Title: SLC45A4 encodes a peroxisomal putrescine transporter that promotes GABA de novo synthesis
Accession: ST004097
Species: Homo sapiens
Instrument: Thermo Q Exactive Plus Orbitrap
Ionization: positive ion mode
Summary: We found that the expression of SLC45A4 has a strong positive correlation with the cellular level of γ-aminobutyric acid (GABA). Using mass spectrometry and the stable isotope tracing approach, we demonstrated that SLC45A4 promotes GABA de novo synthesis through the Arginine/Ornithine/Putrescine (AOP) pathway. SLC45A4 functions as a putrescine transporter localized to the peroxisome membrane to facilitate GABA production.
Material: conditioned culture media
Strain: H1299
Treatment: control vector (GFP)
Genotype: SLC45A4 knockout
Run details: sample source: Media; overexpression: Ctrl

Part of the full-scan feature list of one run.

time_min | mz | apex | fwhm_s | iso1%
3.52 | 168.138 | 4.3e4 | 9 | -
3.52 | 197.961 | 4.3e4 | 14 | -
3.52 | 286.126 | 4.2e4 | 12 | -
3.54 | 610.932 | 8.3e4 | 1 | -
3.54 | 206.101 | 7.9e4 | 12 | -
3.54 | 275.110 | 7.5e4 | 44 | -
3.54 | 126.066 | 4.2e4 | 56 | -
3.54 | 207.124 | 4.5e4 | 28 | -
3.56 | 192.123 | 4.3e4 | 16 | -
3.57 | 249.050 | 1.6e5 | 39 | -
3.60 | 247.034 | 1.1e5 | 38 | -
3.61 | 267.172 | 4.2e4 | 114 | -
3.62 | 574.938 | 5.6e4 | 9 | -
3.62 | 253.044 | 4.4e4 | 20 | -
3.63 | 591.938 | 1.4e5 | 3 | -
3.63 | 610.932 | 1.2e5 | 2 | -
3.63 | 593.904 | 6.2e4 | 2 | -
3.63 | 163.112 | 5.4e4 | 217 | -
3.63 | 556.886 | 5.0e4 | 5 | -
3.63 | 599.915 | 4.8e4 | 5 | -
3.63 | 596.915 | 4.5e4 | 6 | -
3.63 | 295.159 | 4.3e4 | 35 | -
3.65 | 181.134 | 4.9e4 | 65 | -
3.66 | 163.100 | 4.5e4 | 11 | -
3.66 | 130.098 | 4.4e4 | 7 | -
3.67 | 158.013 | 4.9e4 | 44 | -
3.67 | 135.114 | 7.1e4 | 8 | -
3.68 | 107.050 | 4.1e4 | 4 | -
3.68 | 312.165 | 4.9e4 | 134 | -
3.71 | 103.055 | 7.2e4 | 12 | -
3.71 | 138.055 | 7.6e4 | 14 | -
3.72 | 118.066 | 8.0e4 | 46 | -
3.72 | 424.364 | 4.2e4 | 3 | -
3.73 | 302.196 | 4.1e4 | 23 | -
3.75 | 478.860 | 2.1e5 | 2 | -
3.75 | 573.912 | 1.9e5 | 2 | -
3.75 | 595.914 | 1.9e5 | 8 | 41
3.75 | 533.886 | 1.5e5 | 2 | -
3.75 | 586.964 | 1.5e5 | 2 | -
3.75 | 495.869 | 1.4e5 | 2 | -
3.75 | 512.896 | 1.3e5 | 6 | -
3.75 | 657.944 | 1.3e5 | 2 | -
3.75 | 617.887 | 1.2e5 | 2 | -
3.75 | 668.822 | 1.2e5 | 3 | -
3.75 | 556.886 | 1.1e5 | 2 | -
3.75 | 685.848 | 8.2e4 | 1 | -
3.75 | 600.923 | 7.9e4 | 9 | -
3.75 | 583.896 | 6.6e4 | 6 | -
3.75 | 616.919 | 6.0e4 | 1 | -
3.75 | 328.212 | 4.4e4 | 8 | -
3.75 | 610.931 | 1.9e5 | 2 | -
3.75 | 577.872 | 1.5e5 | 2 | -
3.75 | 593.905 | 1.0e5 | 2 | -
3.76 | 606.871 | 4.1e4 | 3 | -
3.77 | 168.138 | 4.6e4 | 26 | -
3.79 | 223.058 | 4.6e4 | 35 | -
3.80 | 216.028 | 1.0e5 | 28 | -
3.80 | 209.139 | 4.4e4 | 15 | -
3.80 | 242.053 | 4.9e4 | 36 | -
3.80 | 154.005 | 4.5e4 | 20 | -
3.80 | 369.223 | 4.2e4 | 24 | -
3.81 | 202.144 | 4.2e4 | 23 | -
3.82 | 256.155 | 4.9e4 | 4 | -
3.82 | 324.275 | 4.7e4 | 108 | -
3.82 | 452.395 | 4.4e4 | 5 | -
3.82 | 152.071 | 4.4e4 | 8 | -
3.82 | 182.139 | 4.2e4 | 13 | -
3.82 | 111.067 | 4.2e4 | 8 | -
3.82 | 385.278 | 4.2e4 | 8 | -
3.82 | 504.338 | 4.1e4 | 25 | -
3.82 | 183.010 | 6.5e4 | 37 | -
3.82 | 209.129 | 4.3e4 | 15 | -
3.82 | 392.288 | 4.2e4 | 8 | -
3.83 | 496.304 | 4.6e4 | 9 | -
3.83 | 368.265 | 4.4e4 | 7 | -
3.83 | 218.023 | 4.2e4 | 15 | -
3.84 | 201.997 | 9.2e4 | 24 | -
3.84 | 73.029 | 4.2e4 | 5 | -
3.85 | 183.062 | 5.1e4 | 38 | -
3.85 | 140.068 | 4.9e4 | 29 | -
3.85 | 369.223 | 4.1e4 | 5 | -
3.85 | 146.019 | 4.9e4 | 30 | -
3.85 | 342.239 | 4.7e4 | 9 | -
3.86 | 199.039 | 1.1e5 | 44 | -
3.86 | 403.101 | 4.9e4 | 44 | -
3.87 | 176.997 | 2.0e5 | 32 | -
3.87 | 610.931 | 8.3e4 | 2 | -
3.88 | 280.954 | 7.2e4 | 23 | -
3.88 | 181.015 | 1.6e5 | 32 | -
3.88 | 200.034 | 1.3e5 | 29 | -
3.88 | 203.996 | 6.7e4 | 34 | -
3.88 | 218.007 | 4.7e4 | 18 | -
3.89 | 185.021 | 7.6e4 | 42 | -
3.89 | 198.186 | 4.3e4 | 41 | -
3.89 | 266.175 | 4.1e4 | 29 | -
3.90 | 192.123 | 4.1e4 | 6 | -
3.90 | 139.087 | 4.3e4 | 7 | -
3.90 | 222.149 | 4.2e4 | 14 | -
3.91 | 222.005 | 2.2e5 | 28 | -
3.91 | 241.973 | 5.5e4 | 29 | -
3.91 | 424.364 | 4.4e4 | 2 | -
3.91 | 169.127 | 4.1e4 | 13 | -
3.92 | 338.108 | 5.8e4 | 30 | -
3.92 | 184.057 | 5.1e4 | 27 | -
3.92 | 583.896 | 4.5e4 | 2 | -
3.92 | 141.066 | 4.4e4 | 8 | -
3.93 | 239.978 | 1.5e5 | 25 | -
3.93 | 159.970 | 1.3e5 | 31 | -
3.93 | 184.046 | 5.6e4 | 44 | -
3.93 | 400.254 | 5.2e4 | 56 | -
3.93 | 229.987 | 4.7e4 | 12 | -
3.93 | 392.288 | 4.2e4 | 11 | -
3.93 | 180.979 | 6.6e4 | 22 | -
3.94 | 302.197 | 6.1e4 | 64 | -
3.94 | 366.140 | 4.9e4 | 34 | -
3.95 | 282.155 | 5.2e4 | 226 | -
3.95 | 139.018 | 4.4e4 | 34 | -
3.95 | 177.112 | 4.1e4 | 5 | -
3.96 | 258.030 | 5.2e4 | 34 | -
3.96 | 210.185 | 4.2e4 | 6 | -
3.97 | 202.144 | 4.4e4 | 9 | -
3.97 | 146.980 | 6.6e4 | 40 | -
3.98 | 199.999 | 7.5e4 | 30 | -
3.98 | 488.395 | 5.7e4 | 122 | -
3.98 | 369.224 | 4.5e4 | 13 | -
3.99 | 567.942 | 2.0e5 | 2 | -
3.99 | 595.915 | 1.9e5 | 2 | -
3.99 | 478.859 | 1.8e5 | 4 | -
3.99 | 141.983 | 1.6e5 | 34 | -
3.99 | 256.014 | 1.5e5 | 19 | -
3.99 | 668.822 | 1.3e5 | 2 | -
3.99 | 573.912 | 1.3e5 | 2 | -
3.99 | 657.944 | 1.3e5 | 2 | -
3.99 | 204.994 | 1.3e5 | 32 | -
3.99 | 533.886 | 1.2e5 | 2 | -
3.99 | 242.023 | 1.2e5 | 28 | -
3.99 | 577.872 | 1.2e5 | 2 | -
3.99 | 586.964 | 1.1e5 | 3 | -
3.99 | 512.895 | 1.0e5 | 2 | -
3.99 | 556.886 | 1.0e5 | 2 | -
3.99 | 495.869 | 9.7e4 | 2 | -
3.99 | 617.887 | 8.9e4 | 2 | -
3.99 | 593.903 | 8.8e4 | 2 | -
3.99 | 685.849 | 5.7e4 | 3 | -
3.99 | 210.041 | 4.8e4 | 7 | -
3.99 | 205.994 | 4.7e4 | 9 | -
3.99 | 628.884 | 4.3e4 | 3 | -
3.99 | 152.071 | 4.2e4 | 10 | -
3.99 | 610.932 | 1.9e5 | 2 | 38
3.99 | 173.129 | 1.3e5 | 16 | -
3.99 | 240.181 | 5.9e4 | 47 | -
3.99 | 166.055 | 5.0e4 | 33 | -
4.00 | 402.211 | 4.5e4 | 6 | -
4.00 | 460.312 | 4.1e4 | 29 | -
4.00 | 90.056 | 4.1e4 | 14 | -
4.00 | 191.128 | 4.1e4 | 4 | -
4.01 | 248.043 | 6.8e4 | 11 | -
4.01 | 201.976 | 6.0e4 | 28 | -
4.02 | 289.069 | 6.6e4 | 13 | -
4.02 | 368.265 | 4.2e4 | 11 | -
4.03 | 335.182 | 8.7e4 | 9 | -
4.03 | 197.122 | 4.4e4 | 10 | -
4.04 | 176.140 | 2.1e5 | 7 | -
4.04 | 133.099 | 5.4e4 | 12 | -
4.04 | 401.207 | 1.8e5 | 8 | -
4.04 | 134.106 | 6.4e4 | 11 | -
4.04 | 457.304 | 4.3e4 | 4 | -
4.05 | 87.100 | 1.2e5 | 12 | -
4.05 | 89.048 | 4.8e4 | 11 | -
4.05 | 363.118 | 4.5e4 | 12 | -
4.07 | 342.239 | 6.3e4 | 11 | -
4.10 | 492.317 | 6.8e4 | 12 | -
4.11 | 121.125 | 4.5e4 | 5 | -
4.12 | 584.859 | 4.3e4 | 5 | -
4.16 | 420.270 | 4.2e4 | 3 | -
4.16 | 298.186 | 5.2e4 | 33 | -
4.16 | 424.363 | 4.1e4 | 2 | -
4.17 | 521.868 | 4.5e4 | 4 | -
4.17 | 250.165 | 4.5e4 | 5 | -
4.17 | 227.176 | 4.1e4 | 7 | -
4.18 | 322.213 | 4.9e4 | 72 | -
4.19 | 242.100 | 6.3e4 | 26 | -
4.19 | 172.097 | 4.1e4 | 13 | -
4.19 | 222.113 | 4.1e4 | 13 | -
4.20 | 121.040 | 5.3e4 | 31 | -
4.20 | 145.097 | 5.2e4 | 35 | -
4.21 | 388.212 | 6.7e4 | 17 | -
4.21 | 196.155 | 4.3e4 | 24 | -
4.21 | 562.846 | 4.1e4 | 4 | -
4.22 | 538.896 | 2.0e5 | 7 | -
4.22 | 643.929 | 1.5e5 | 4 | -
4.22 | 550.913 | 1.4e5 | 2 | -
4.22 | 581.897 | 9.5e4 | 6 | -
4.22 | 629.913 | 7.3e4 | 6 | -
4.22 | 478.861 | 6.2e4 | 4 | -
4.22 | 446.260 | 5.3e4 | 22 | -
4.22 | 175.097 | 4.9e4 | 5 | -
4.22 | 195.186 | 4.1e4 | 13 | -
4.22 | 591.938 | 1.9e5 | 2 | -
4.22 | 574.912 | 1.5e5 | 2 | -
4.22 | 595.933 | 1.3e5 | 4 | -
4.22 | 581.919 | 9.9e4 | 5 | -
4.22 | 562.895 | 9.1e4 | 6 | -
4.22 | 521.867 | 7.1e4 | 10 | -
4.22 | 533.885 | 7.0e4 | 3 | -
4.22 | 437.291 | 5.6e4 | 18 | -
4.22 | 197.122 | 4.7e4 | 17 | -
4.22 | 613.946 | 4.5e4 | 1 | -
4.23 | 139.050 | 1.6e5 | 51 | -
4.23 | 400.254 | 4.6e4 | 15 | -
4.23 | 268.212 | 4.3e4 | 39 | -
4.23 | 459.304 | 4.2e4 | 5 | -
4.23 | 368.265 | 4.1e4 | 12 | -
4.24 | 322.186 | 5.7e4 | 52 | -
4.26 | 100.051 | 8.0e4 | 15 | -
4.26 | 430.265 | 4.6e4 | 30 | -
4.27 | 415.278 | 5.2e4 | 21 | -
4.27 | 237.169 | 4.4e4 | 2 | -
4.27 | 504.338 | 4.3e4 | 5 | -
4.27 | 148.114 | 7.6e4 | 5 | -
4.27 | 115.095 | 4.4e4 | 22 | -
4.28 | 247.154 | 5.1e4 | 32 | -
4.28 | 353.117 | 1.5e5 | 20 | -
4.28 | 128.954 | 5.9e4 | 27 | -
4.28 | 232.047 | 4.5e4 | 6 | -
4.28 | 143.082 | 4.4e4 | 4 | -
4.29 | 402.234 | 8.2e4 | 28 | -
4.29 | 157.084 | 4.4e4 | 19 | -
4.29 | 185.129 | 6.0e4 | 89 | -
4.29 | 139.087 | 4.5e4 | 31 | -
4.29 | 225.196 | 4.3e4 | 30 | -
4.30 | 172.058 | 9.4e4 | 26 | -
4.30 | 183.113 | 4.8e4 | 15 | -
4.31 | 239.089 | 1.2e5 | 23 | -
4.31 | 204.102 | 5.3e4 | 25 | -
4.31 | 119.086 | 4.3e4 | 21 | -
4.32 | 206.139 | 1.1e5 | 74 | -
4.32 | 192.123 | 8.4e4 | 34 | -
4.32 | 138.055 | 5.8e4 | 55 | -
4.34 | 569.880 | 2.3e5 | 7 | -
4.34 | 591.938 | 1.4e5 | 2 | -
4.34 | 550.875 | 1.1e5 | 7 | -
4.34 | 610.931 | 8.9e4 | 2 | -
4.34 | 509.847 | 6.4e4 | 17 | -
4.34 | 529.886 | 5.9e4 | 5 | -
4.34 | 182.139 | 4.7e4 | 55 | -
4.34 | 559.921 | 4.3e4 | 2 | -
4.35 | 141.066 | 6.6e4 | 45 | -
4.35 | 100.087 | 9.0e4 | 42 | -
4.35 | 606.871 | 4.3e4 | 6 | -
4.36 | 179.128 | 5.1e4 | 31 | -
4.37 | 90.092 | 1.4e5 | 24 | -
4.38 | 192.138 | 5.7e4 | 71 | -
4.38 | 157.170 | 5.2e4 | 37 | -
4.39 | 230.175 | 4.9e4 | 20 | -
4.39 | 158.190 | 4.5e4 | 17 | -
4.40 | 101.071 | 2.2e5 | 12 | -
4.40 | 200.201 | 5.4e4 | 79 | -
4.40 | 117.066 | 4.6e4 | 42 | -
4.41 | 93.022 | 5.9e4 | 60 | -
4.42 | 265.177 | 1.3e5 | 156 | -
4.42 | 399.178 | 1.1e5 | 35 | -
4.42 | 198.185 | 6.0e4 | 72 | -
4.42 | 306.264 | 5.8e4 | 33 | -
4.42 | 74.061 | 4.3e4 | 51 | -
4.42 | 392.265 | 8.9e4 | 29 | -
4.42 | 304.285 | 4.6e4 | 62 | -
4.43 | 106.087 | 1.5e5 | 36 | -
4.43 | 393.298 | 1.4e5 | 26 | 26
4.43 | 221.140 | 1.0e5 | 29 | -
4.43 | 207.159 | 9.1e4 | 34 | -
4.43 | 156.102 | 5.5e4 | 41 | -
4.43 | 213.160 | 4.4e4 | 25 | -
4.43 | 358.207 | 1.4e5 | 25 | -
4.43 | 219.110 | 1.0e5 | 34 | -
4.43 | 393.265 | 5.2e4 | 35 | -
4.43 | 120.102 | 4.9e4 | 11 | -
4.44 | 267.195 | 4.8e4 | 34 | -
4.44 | 267.172 | 4.7e4 | 32 | -
4.44 | 257.100 | 2.3e5 | 22 | -
4.44 | 385.210 | 1.0e5 | 26 | -
4.44 | 235.154 | 7.9e4 | 24 | -
4.44 | 130.061 | 6.1e4 | 40 | -
4.44 | 127.062 | 4.7e4 | 36 | -
4.44 | 415.278 | 4.6e4 | 4 | -
4.45 | 111.067 | 6.4e4 | 31 | -
4.45 | 474.249 | 5.9e4 | 6 | -
4.45 | 524.882 | 5.7e4 | 6 | -
4.45 | 222.149 | 5.6e4 | 41 | -
4.45 | 247.227 | 5.3e4 | 37 | -
4.46 | 492.317 | 2.2e5 | 12 | 29
4.46 | 512.859 | 7.7e4 | 3 | -
4.46 | 572.892 | 7.5e4 | 9 | -
4.46 | 555.866 | 6.3e4 | 13 | -
4.46 | 555.924 | 6.2e4 | 4 | -
4.46 | 527.876 | 4.8e4 | 2 | -
4.46 | 256.155 | 4.7e4 | 26 | -
4.46 | 188.128 | 6.7e4 | 38 | -
4.46 | 610.932 | 6.1e4 | 2 | -
4.46 | 107.071 | 5.1e4 | 230 | -
4.46 | 153.077 | 4.8e4 | 25 | -
4.46 | 175.097 | 4.2e4 | 31 | -
4.47 | 177.038 | 6.3e4 | 44 | -
4.47 | 155.076 | 5.2e4 | 22 | -
4.47 | 207.124 | 5.0e4 | 48 | -
4.47 | 174.113 | 4.9e4 | 28 | -
4.47 | 198.149 | 4.4e4 | 28 | -
4.47 | 112.113 | 4.2e4 | 27 | -
4.47 | 167.013 | 1.2e5 | 14 | -
4.47 | 264.253 | 6.6e4 | 35 | -
4.47 | 184.986 | 5.8e4 | 14 | -
4.47 | 252.181 | 5.0e4 | 40 | -
4.47 | 179.057 | 4.6e4 | 20 | -
4.48 | 88.040 | 5.6e4 | 35 | -
4.48 | 296.170 | 4.2e4 | 19 | -
4.48 | 146.081 | 4.4e4 | 72 | -
4.49 | 126.066 | 5.7e4 | 50 | -
4.49 | 115.076 | 5.7e4 | 44 | -
4.49 | 167.107 | 4.6e4 | 13 | -
4.50 | 133.099 | 8.4e4 | 10 | -
4.50 | 226.144 | 7.8e4 | 38 | -
4.50 | 248.043 | 5.0e4 | 9 | -
4.50 | 120.056 | 5.0e4 | 229 | -
4.50 | 246.170 | 4.2e4 | 4 | -
4.50 | 156.138 | 1.7e5 | 37 | -
4.50 | 200.128 | 1.1e5 | 59 | -
4.50 | 245.095 | 9.8e4 | 6 | -
4.50 | 135.003 | 9.0e4 | 6 | -
4.50 | 175.108 | 5.2e4 | 11 | -
4.50 | 168.138 | 5.2e4 | 76 | -
4.50 | 186.113 | 5.0e4 | 42 | -
4.50 | 253.191 | 4.9e4 | 32 | -
4.50 | 325.212 | 4.7e4 | 2 | -
4.50 | 119.086 | 4.5e4 | 34 | -
4.50 | 219.175 | 4.3e4 | 9 | -
4.51 | 148.097 | 1.5e5 | 29 | -
4.51 | 328.197 | 1.3e5 | 83 | -
4.51 | 181.134 | 5.7e4 | 82 | -
4.51 | 183.102 | 5.6e4 | 113 | -
4.51 | 254.124 | 5.5e4 | 108 | -
4.51 | 210.185 | 4.6e4 | 30 | -
4.51 | 267.180 | 4.2e4 | 19 | -
4.51 | 164.079 | 8.0e4 | 28 | -
4.51 | 174.149 | 6.0e4 | 35 | -
4.51 | 243.064 | 5.5e4 | 27 | -
4.51 | 680.480 | 4.8e4 | 12 | -
4.52 | 202.144 | 5.7e4 | 38 | -
4.52 | 363.228 | 5.6e4 | 19 | -
4.52 | 278.212 | 5.5e4 | 34 | -
4.52 | 184.133 | 5.1e4 | 94 | -
4.52 | 291.253 | 4.9e4 | 67 | -
4.52 | 172.097 | 4.8e4 | 47 | -
4.52 | 129.019 | 4.7e4 | 7 | -
4.52 | 328.212 | 4.2e4 | 4 | -
4.52 | 240.131 | 4.1e4 | 13 | -
4.52 | 84.056 | 7.9e4 | 41 | -
4.52 | 301.213 | 6.2e4 | 34 | -
4.52 | 185.081 | 6.1e4 | 20 | -
4.53 | 158.118 | 1.0e5 | 13 | -
4.53 | 235.118 | 7.3e4 | 18 | -
4.53 | 152.071 | 6.5e4 | 49 | -
4.53 | 244.998 | 6.3e4 | 8 | -
4.53 | 266.175 | 4.8e4 | 53 | -
4.53 | 256.264 | 4.6e4 | 58 | -
4.53 | 97.065 | 4.5e4 | 10 | -
4.53 | 295.158 | 4.5e4 | 52 | -
4.54 | 123.081 | 4.2e4 | 12 | -
4.54 | 177.112 | 4.1e4 | 43 | -
4.55 | 187.058 | 8.6e4 | 46 | -
4.55 | 209.129 | 5.9e4 | 38 | -
4.55 | 183.077 | 5.5e4 | 39 | -
4.55 | 606.871 | 4.9e4 | 13 | -
4.55 | 90.056 | 4.3e4 | 12 | -
4.55 | 379.070 | 6.1e4 | 8 | -
4.55 | 400.254 | 4.3e4 | 16 | -
4.56 | 316.126 | 4.3e4 | 13 | -
4.57 | 289.293 | 5.0e4 | 91 | -
4.58 | 357.088 | 2.0e5 | 9 | 21
4.58 | 574.912 | 2.1e5 | 2 | -
4.58 | 550.914 | 1.6e5 | 2 | -
4.58 | 581.919 | 1.5e5 | 4 | -
4.58 | 619.882 | 9.6e4 | 4 | -
4.58 | 562.895 | 8.6e4 | 6 | -
4.58 | 593.938 | 8.4e4 | 3 | -
4.58 | 289.101 | 7.7e4 | 5 | -
4.58 | 565.892 | 7.6e4 | 3 | -
4.58 | 586.964 | 6.4e4 | 4 | -
4.58 | 605.867 | 5.5e4 | 6 | -
4.58 | 573.912 | 4.9e4 | 3 | -
4.58 | 197.122 | 4.2e4 | 4 | -
4.58 | 460.312 | 4.2e4 | 4 | -
4.59 | 584.917 | 5.5e4 | 4 | -
4.59 | 262.113 | 4.6e4 | 13 | -
4.60 | 672.409 | 4.7e4 | 4 | -
4.60 | 234.170 | 5.4e4 | 63 | -
4.60 | 178.108 | 4.3e4 | 28 | -
4.61 | 323.197 | 4.9e4 | 53 | -
4.61 | 160.097 | 4.6e4 | 21 | -
4.61 | 95.025 | 4.2e4 | 5 | -
4.62 | 293.196 | 4.9e4 | 195 | -
